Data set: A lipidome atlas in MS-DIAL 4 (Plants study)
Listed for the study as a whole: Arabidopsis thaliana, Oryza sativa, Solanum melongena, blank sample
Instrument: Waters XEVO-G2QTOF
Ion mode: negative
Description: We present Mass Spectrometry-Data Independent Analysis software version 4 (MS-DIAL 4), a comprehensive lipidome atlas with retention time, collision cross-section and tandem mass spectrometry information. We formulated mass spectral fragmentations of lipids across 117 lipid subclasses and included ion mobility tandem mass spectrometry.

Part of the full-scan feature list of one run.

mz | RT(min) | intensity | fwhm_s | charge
245.944 | 8.24 | 2.6e2 | 2 | -
697.477 | 8.25 | 6.4e2 | 2 | -
693.454 | 8.25 | 6.3e2 | 3 | -
144.882 | 8.25 | 5.7e2 | 6 | -
201.956 | 8.25 | 3.0e2 | 2 | -
187.940 | 8.25 | 3.9e2 | 3 | -
756.445 | 8.25 | 2.8e2 | 2 | -
669.460 | 8.26 | 5.6e2 | 3 | -
226.900 | 8.26 | 3.0e2 | 2 | -
257.817 | 8.26 | 2.7e2 | 2 | -
322.717 | 8.27 | 3.7e2 | 2 | -
162.895 | 8.27 | 3.5e2 | 6 | -
986.836 | 8.27 | 2.6e2 | 2 | -
672.471 | 8.27 | 5.6e2 | 3 | -
146.967 | 8.27 | 3.1e2 | 4 | -
696.470 | 8.28 | 4.4e2 | 8 | -
145.928 | 8.28 | 2.8e2 | 2 | -
159.979 | 8.29 | 5.8e2 | 2 | -
106.044 | 8.29 | 3.6e2 | 2 | -
127.052 | 8.29 | 2.9e2 | 6 | -
758.465 | 8.29 | 2.9e2 | 2 | -
985.799 | 8.29 | 4.4e2 | 2 | -
144.924 | 8.29 | 4.4e2 | 4 | -
997.806 | 8.29 | 3.6e2 | 1 | -
670.463 | 8.30 | 3.1e2 | 4 | -
673.479 | 8.30 | 2.9e2 | 3 | -
106.039 | 8.31 | 5.1e2 | 2 | -
953.520 | 8.31 | 4.0e2 | 1 | -
231.934 | 8.31 | 3.3e2 | 4 | -
187.944 | 8.31 | 4.7e2 | 3 | -
102.934 | 8.31 | 3.2e2 | 3 | -
243.955 | 8.31 | 2.9e2 | 2 | -
150.068 | 8.31 | 2.9e2 | 2 | -
986.815 | 8.32 | 4.2e2 | 1 | -
159.978 | 8.32 | 7.5e2 | 7 | -
148.055 | 8.32 | 3.0e2 | 1 | -
693.443 | 8.33 | 5.3e2 | 3 | -
157.932 | 8.33 | 2.5e2 | 2 | -
1146.924 | 8.34 | 2.6e2 | 5 | -
137.035 | 8.34 | 2.8e2 | 2 | -
245.954 | 8.34 | 2.7e2 | 3 | -
219.846 | 8.34 | 5.0e2 | 6 | -
255.825 | 8.34 | 3.9e2 | 4 | -
322.718 | 8.36 | 2.9e2 | 3 | -
123.054 | 8.36 | 3.8e2 | 2 | -
939.545 | 8.37 | 7.4e2 | 4 | -
951.519 | 8.37 | 7.0e2 | 1 | -
954.526 | 8.37 | 3.8e2 | 2 | -
669.453 | 8.37 | 7.0e2 | 8 | -
573.527 | 8.37 | 4.7e2 | 4 | -
136.052 | 8.38 | 3.5e2 | 6 | -
125.037 | 8.38 | 2.9e2 | 6 | -
485.286 | 8.38 | 5.9e2 | 1 | -
127.049 | 8.38 | 3.7e2 | 2 | -
940.549 | 8.39 | 3.0e2 | 3 | -
134.037 | 8.39 | 2.7e2 | 2 | -
672.477 | 8.39 | 6.5e2 | 3 | -
322.713 | 8.39 | 3.8e2 | 2 | -
952.522 | 8.40 | 5.8e2 | 2 | -
245.959 | 8.40 | 2.7e2 | 2 | -
148.052 | 8.41 | 3.1e2 | 4 | -
144.882 | 8.41 | 4.9e2 | 9 | -
1147.929 | 8.41 | 2.8e2 | 2 | -
199.808 | 8.41 | 2.7e2 | 4 | -
231.936 | 8.42 | 2.6e2 | 2 | -
124.053 | 8.42 | 4.5e2 | 8 | -
937.548 | 8.42 | 5.1e2 | 2 | -
137.011 | 8.42 | 2.6e2 | 5 | -
201.958 | 8.43 | 4.2e2 | 2 | -
255.823 | 8.43 | 3.4e2 | 2 | -
156.897 | 8.44 | 2.7e2 | 3 | -
939.539 | 8.45 | 6.7e2 | 2 | -
954.516 | 8.45 | 3.6e2 | 2 | -
951.529 | 8.45 | 3.4e2 | 2 | -
187.942 | 8.45 | 4.9e2 | 5 | -
231.933 | 8.45 | 4.6e2 | 2 | -
142.882 | 8.45 | 3.5e2 | 3 | -
160.894 | 8.46 | 2.6e2 | 2 | -
696.470 | 8.47 | 4.8e2 | 7 | -
123.057 | 8.47 | 4.1e2 | 2 | -
146.966 | 8.47 | 3.6e2 | 6 | -
150.068 | 8.47 | 3.1e2 | 4 | -
197.813 | 8.47 | 2.8e2 | 3 | -
110.037 | 8.47 | 3.4e2 | 3 | -
377.270 | 8.48 | 3.0e2 | 2 | -
136.050 | 8.48 | 2.5e2 | 1 | -
187.945 | 8.48 | 3.1e2 | 2 | -
120.057 | 8.49 | 3.7e2 | 4 | -
197.807 | 8.49 | 2.9e2 | 5 | -
106.040 | 8.49 | 4.4e2 | 2 | -
156.982 | 8.49 | 2.6e2 | 5 | -
204.944 | 8.50 | 3.0e2 | 2 | -
257.821 | 8.50 | 3.0e2 | 5 | -
954.533 | 8.50 | 2.5e2 | 2 | -
255.826 | 8.50 | 5.2e2 | 2 | -
187.941 | 8.50 | 4.0e2 | 1 | -
693.449 | 8.51 | 6.3e2 | 3 | -
144.925 | 8.51 | 2.9e2 | 1 | -
134.035 | 8.51 | 5.0e2 | 2 | -
257.817 | 8.52 | 4.9e2 | 2 | -
